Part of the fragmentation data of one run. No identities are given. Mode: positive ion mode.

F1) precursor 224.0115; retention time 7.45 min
**large (above 30% of base peak)** 182.903
**medium (5-30%)** 128.154,181.903
**small (below 5%)** 149.045,177.970

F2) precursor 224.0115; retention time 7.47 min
**large (above 30% of base peak)** 182.861
**medium (5-30%)** 181.929,183.968

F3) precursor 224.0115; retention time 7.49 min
**large (above 30% of base peak)** 182.934
**medium (5-30%)** 181.919
**small (below 5%)** 149.049,177.090,183.838

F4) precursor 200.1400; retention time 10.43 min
**large (above 30% of base peak)** 158.930
**medium (5-30%)** 171.054
**small (below 5%)** 157.202,158.051,170.095,172.212

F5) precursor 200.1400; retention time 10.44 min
**large (above 30% of base peak)** 158.902
**medium (5-30%)** 157.978,169.989,171.151,172.111

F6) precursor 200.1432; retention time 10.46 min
**large (above 30% of base peak)** 158.934
**medium (5-30%)** 158.039,171.138

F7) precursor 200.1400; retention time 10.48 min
**large (above 30% of base peak)** 158.902
**medium (5-30%)** 158.054,171.140

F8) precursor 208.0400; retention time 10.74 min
**large (above 30% of base peak)** 127.150,160.906,166.896
**medium (5-30%)** 131.112,151.102,166.012
**small (below 5%)** 161.961,163.054

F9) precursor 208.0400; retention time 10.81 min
**large (above 30% of base peak)** 127.132,166.876
**medium (5-30%)** 131.073,161.001,166.061

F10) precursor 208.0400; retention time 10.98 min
**large (above 30% of base peak)** 127.101
**medium (5-30%)** 161.033,165.972,166.853
**small (below 5%)** 131.075

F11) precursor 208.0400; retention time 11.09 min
**large (above 30% of base peak)** 127.095
**medium (5-30%)** 161.019,165.971,166.888
**small (below 5%)** 130.962

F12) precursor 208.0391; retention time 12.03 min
**large (above 30% of base peak)** 127.109,161.000,165.923,166.822
**medium (5-30%)** 89.092,133.164,151.044,179.094
**small (below 5%)** 145.015,163.004,165.167

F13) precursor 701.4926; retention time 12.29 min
**large (above 30% of base peak)** 657.368,665.410,683.430
**medium (5-30%)** 457.203,532.243,573.355,574.397,591.339,639.494,640.405,655.425,658.439,666.489,684.529

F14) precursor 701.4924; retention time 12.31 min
**large (above 30% of base peak)** 657.414,665.358,683.463
**medium (5-30%)** 457.251,475.306,574.419,591.393,639.442,655.307,656.503,658.482,659.439,666.354,684.302

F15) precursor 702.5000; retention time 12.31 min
**large (above 30% of base peak)** 683.415
**medium (5-30%)** 457.330,475.391,574.348,591.432,639.430,657.396,658.449,659.477,665.438,666.427,684.454
**small (below 5%)** 474.439,640.381

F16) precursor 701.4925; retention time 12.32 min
**large (above 30% of base peak)** 657.480,665.408,683.466
**medium (5-30%)** 457.360,474.318,475.322,574.441,591.403,639.475,655.418,656.433,658.432,666.455,684.390

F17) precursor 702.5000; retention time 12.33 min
**large (above 30% of base peak)** 683.451
**medium (5-30%)** 457.290,475.252,574.400,591.326,639.411,640.507,657.428,658.419,665.357,666.436,684.412
**small (below 5%)** 592.372,656.333

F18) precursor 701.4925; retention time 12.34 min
**large (above 30% of base peak)** 591.350,657.405,665.401,683.443
**medium (5-30%)** 457.225,474.305,475.301,532.357,573.457,574.354,655.449,658.503,666.489,684.323

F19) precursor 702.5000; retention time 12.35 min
**large (above 30% of base peak)** 683.434
**medium (5-30%)** 457.262,574.315,591.358,639.423,657.455,658.528,659.496,665.353,666.409,684.375
**small (below 5%)** 592.535,655.429,656.455

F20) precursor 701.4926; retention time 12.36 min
**large (above 30% of base peak)** 657.381,665.376,683.353
**medium (5-30%)** 457.268,475.441,532.330,574.508,591.431,639.433,655.455,658.396,659.409,666.453,684.449

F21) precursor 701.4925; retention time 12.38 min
**large (above 30% of base peak)** 657.444,665.481,683.401
**medium (5-30%)** 474.380,532.373,574.331,591.304,617.320,639.556,655.295,656.361,658.510,666.399,684.371

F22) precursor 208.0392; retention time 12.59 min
**large (above 30% of base peak)** 160.910,166.032,166.889
**medium (5-30%)** 89.036,133.105,151.090,162.995,178.997
**small (below 5%)** 131.172,145.153,158.115,162.078,167.852

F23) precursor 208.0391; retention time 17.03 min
**large (above 30% of base peak)** 160.982,165.959,166.938
**small (below 5%)** 151.135,162.970

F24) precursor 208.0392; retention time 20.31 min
**large (above 30% of base peak)** 165.990,166.901
**medium (5-30%)** 127.082,160.986

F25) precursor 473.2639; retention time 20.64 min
**large (above 30% of base peak)** 294.175,326.720,372.124,410.997,420.895,426.286,427.125,428.995,431.188,432.081
**medium (5-30%)** 252.999,357.090,390.210,443.517

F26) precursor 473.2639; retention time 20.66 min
**large (above 30% of base peak)** 175.170,299.892,307.988,328.158,329.018,395.382,404.763,409.088,415.450,426.859,428.804,431.983,441.302
**medium (5-30%)** 412.201

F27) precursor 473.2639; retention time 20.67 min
**large (above 30% of base peak)** 305.919,325.757,404.740,405.290,426.967
**medium (5-30%)** 207.025,223.261,236.973,284.910,286.123,409.362,410.331,437.375,444.821

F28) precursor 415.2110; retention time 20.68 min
**large (above 30% of base peak)** 119.047
**medium (5-30%)** 133.099,276.962,295.041
**small (below 5%)** 127.032,151.164,247.011,251.173,259.027,279.088

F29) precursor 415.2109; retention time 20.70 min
**large (above 30% of base peak)** 119.070
**medium (5-30%)** 127.049,133.027,247.004,276.957,278.967,295.017
**small (below 5%)** 151.021,259.123

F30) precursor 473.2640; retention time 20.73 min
**large (above 30% of base peak)** 336.827,345.012,383.202,397.342,403.103,413.424,414.993,427.233
**medium (5-30%)** 189.240,288.876,304.150,324.866,425.779,444.212

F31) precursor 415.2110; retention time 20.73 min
**large (above 30% of base peak)** 119.037
**medium (5-30%)** 133.052,246.900,276.978,279.031,295.037
**small (below 5%)** 127.025,259.011

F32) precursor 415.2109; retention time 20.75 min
**large (above 30% of base peak)** 119.067
**medium (5-30%)** 127.023,133.028,247.008,276.992,279.094,295.009

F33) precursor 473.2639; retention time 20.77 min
**large (above 30% of base peak)** 147.063,153.155,295.062,313.116,385.153,409.107,411.015,413.296,413.913,415.157,427.126,429.155,431.443,432.234

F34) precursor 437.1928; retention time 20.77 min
**large (above 30% of base peak)** 303.036
**medium (5-30%)** 251.066,304.215,389.912,390.929,392.074,393.230,395.800,407.164
**small (below 5%)** 258.900,394.875

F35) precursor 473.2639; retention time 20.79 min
**large (above 30% of base peak)** 380.455,427.161,430.913,432.035
**medium (5-30%)** 278.916,352.913,366.160,371.811,383.090,386.471,398.284,415.156,436.148,449.361

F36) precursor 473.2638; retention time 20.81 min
**large (above 30% of base peak)** 390.324,391.406,411.977,413.438,414.261,427.779,429.170,432.464
**medium (5-30%)** 308.153,404.887,425.953,427.063,429.948,431.670

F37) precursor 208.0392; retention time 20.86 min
**large (above 30% of base peak)** 165.968,166.931
**medium (5-30%)** 127.142,160.980
**small (below 5%)** 133.035,164.989

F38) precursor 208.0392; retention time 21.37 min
**large (above 30% of base peak)** 165.991,166.899
**medium (5-30%)** 127.117,161.058
**small (below 5%)** 148.975,163.006,165.074

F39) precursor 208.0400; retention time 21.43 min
**large (above 30% of base peak)** 166.011,166.890
**medium (5-30%)** 161.072
**small (below 5%)** 151.121,158.017,165.079

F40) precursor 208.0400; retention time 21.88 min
**large (above 30% of base peak)** 165.988,166.886
**medium (5-30%)** 127.090,161.069
**small (below 5%)** 164.988

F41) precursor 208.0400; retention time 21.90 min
**large (above 30% of base peak)** 165.966,166.948
**medium (5-30%)** 127.097,161.064
**small (below 5%)** 133.009,163.121

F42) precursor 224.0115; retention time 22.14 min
**large (above 30% of base peak)** 182.961
**medium (5-30%)** 145.007,181.936

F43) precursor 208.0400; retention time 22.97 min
**large (above 30% of base peak)** 165.998,166.921
**medium (5-30%)** 127.091,160.976
**small (below 5%)** 131.083,178.825

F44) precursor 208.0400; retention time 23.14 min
**large (above 30% of base peak)** 166.007,166.930
**medium (5-30%)** 127.081,161.069

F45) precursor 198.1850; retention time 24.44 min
**large (above 30% of base peak)** 94.986,141.087,155.983,156.996
**medium (5-30%)** 79.045,110.958,114.099,119.078,121.032,123.093,124.997,154.938,161.089,168.967

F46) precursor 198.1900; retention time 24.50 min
**large (above 30% of base peak)** 83.088,97.036,155.900,156.927
**medium (5-30%)** 93.110,95.098,109.107,111.078,114.069,121.048,141.145,157.827,161.122,169.175

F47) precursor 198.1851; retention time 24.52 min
**large (above 30% of base peak)** 83.078,107.036,155.963,156.916
**medium (5-30%)** 81.053,100.041,121.152,123.143,124.050,135.078,151.146,154.950,169.191,170.140

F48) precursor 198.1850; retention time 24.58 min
**large (above 30% of base peak)** 97.007,121.104,156.014,156.937
**medium (5-30%)** 91.023,107.057,109.107,125.102,128.131,154.138,155.155,163.198,168.036
**small (below 5%)** 94.058

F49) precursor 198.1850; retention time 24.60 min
**large (above 30% of base peak)** 83.094,156.049,156.942
**medium (5-30%)** 79.107,81.104,107.067,109.108,111.122,121.164,139.140,151.129,157.821,163.165,170.212

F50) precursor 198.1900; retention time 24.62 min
**large (above 30% of base peak)** 69.060,97.128,121.132,155.971,156.972
**medium (5-30%)** 81.093,81.988,95.098,109.143,114.129,123.017,137.108,141.160,154.946

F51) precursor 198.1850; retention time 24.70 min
**large (above 30% of base peak)** 83.046,93.093,97.042,121.151,156.109,156.998
**medium (5-30%)** 85.004,111.093,123.020,125.129,138.178,141.050,155.100,163.196

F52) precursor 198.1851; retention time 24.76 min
**large (above 30% of base peak)** 155.959,156.928
**medium (5-30%)** 95.058,96.053,97.135,107.069,111.096,123.068,125.112,137.058,142.168,151.095,154.918,157.955

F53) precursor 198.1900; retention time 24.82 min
**large (above 30% of base peak)** 81.108,97.082,155.974,156.955
**medium (5-30%)** 81.974,95.098,107.115,113.997,123.161,142.063,155.104,163.171,167.011
**small (below 5%)** 84.966

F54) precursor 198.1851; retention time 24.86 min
**large (above 30% of base peak)** 83.070,97.097,156.035,156.887
**medium (5-30%)** 93.087,114.130,121.076,125.032,138.165,139.052,141.150,154.935,160.904,170.176

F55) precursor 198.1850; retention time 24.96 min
**large (above 30% of base peak)** 198.183
**medium (5-30%)** 95.055,97.084,155.897,156.917
**small (below 5%)** 69.072,81.060,93.022,107.098,114.109,121.150,140.930,155.205,157.869

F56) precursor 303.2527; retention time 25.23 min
**large (above 30% of base peak)** 109.122,123.096,229.156,261.836
**medium (5-30%)** 103.127,111.132,137.111,151.187,211.106,234.765,256.964,260.975,262.928,275.069

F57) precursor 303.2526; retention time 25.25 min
**large (above 30% of base peak)** 95.122,109.099,211.079,229.156,261.848
**medium (5-30%)** 89.096,103.118,111.035,117.062,173.170,235.873,257.134,262.910,267.200

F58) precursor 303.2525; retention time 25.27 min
**large (above 30% of base peak)** 109.046,137.060,211.208,229.159,261.782
**medium (5-30%)** 103.056,111.124,173.026,193.207,212.265,245.049,246.090,263.027,267.127

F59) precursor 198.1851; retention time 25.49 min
**large (above 30% of base peak)** 69.083,83.049,93.020,97.085,121.125,156.049,156.967
**medium (5-30%)** 81.095,86.082,110.991,113.973,134.937,161.039,176.157

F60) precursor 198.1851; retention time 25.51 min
**large (above 30% of base peak)** 92.990,107.019,111.075,121.115,155.940,156.926
**medium (5-30%)** 78.989,95.099,100.115,128.127,140.096,141.078,157.870,163.201

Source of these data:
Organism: Thalassiosira pseudonana
MS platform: Thermo Scientific LTQ FT Ultra
Preparation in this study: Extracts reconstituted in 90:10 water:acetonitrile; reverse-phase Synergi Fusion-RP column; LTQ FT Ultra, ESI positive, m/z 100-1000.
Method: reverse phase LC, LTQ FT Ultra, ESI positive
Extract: 90:10 water:acetonitrile
Dataset: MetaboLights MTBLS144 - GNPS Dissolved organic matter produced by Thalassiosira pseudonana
